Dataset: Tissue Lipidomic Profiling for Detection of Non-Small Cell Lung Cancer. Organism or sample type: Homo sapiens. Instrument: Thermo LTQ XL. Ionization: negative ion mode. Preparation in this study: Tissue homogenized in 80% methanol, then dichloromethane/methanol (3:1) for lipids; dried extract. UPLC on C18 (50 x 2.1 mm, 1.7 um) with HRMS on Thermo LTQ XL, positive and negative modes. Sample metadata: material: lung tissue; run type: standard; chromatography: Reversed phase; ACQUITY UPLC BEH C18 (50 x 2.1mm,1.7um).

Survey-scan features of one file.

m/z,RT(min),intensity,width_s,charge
136.0024,12.67,1.8e4,73,-
210.8829,12.67,1.8e4,69,-
170.0176,12.67,1.6e4,93,-
192.0038,12.67,1.5e4,64,-
283.2637,12.69,2.0e4,89,-
219.8776,12.69,1.5e4,19,-
127.9974,12.69,1.4e4,23,-
219.9830,12.69,1.3e4,30,-
211.8815,12.69,1.1e4,12,-
170.9589,12.69,8.5e3,11,-
124.0389,12.71,1.5e4,20,-
191.0199,12.71,1.5e4,31,-
186.0126,12.71,1.3e4,13,-
161.0230,12.71,1.1e4,12,-
180.9881,12.71,1.1e4,11,-
156.0651,12.71,1.1e4,10,-
125.8986,12.73,2.3e4,8,-
143.0347,12.73,2.1e4,14,-
189.8877,12.73,1.9e4,29,-
149.0454,12.73,1.5e4,72,-
280.9378,12.73,1.4e4,29,-
175.0611,12.73,1.3e4,15,-
119.0001,12.73,1.2e4,16,-
403.2639,12.73,1.1e4,12,-
161.8842,12.73,9.4e3,12,-
139.9974,12.75,1.6e4,32,-
114.9882,12.75,1.3e4,7,-
198.9655,12.75,1.1e4,6,-
161.8927,12.77,1.6e4,38,-
168.0038,12.77,1.1e4,11,-
206.0456,12.77,1.1e4,12,-
392.9293,12.77,1.1e4,8,-
198.0399,12.79,1.6e4,75,-
135.0436,12.79,1.4e4,38,-
309.2068,12.79,1.2e4,8,-
442.8934,12.79,9.2e3,7,-
161.9770,12.81,1.5e4,19,-
238.9309,12.81,1.4e4,32,-
149.9866,12.81,1.3e4,27,-
308.9835,12.81,1.3e4,11,-
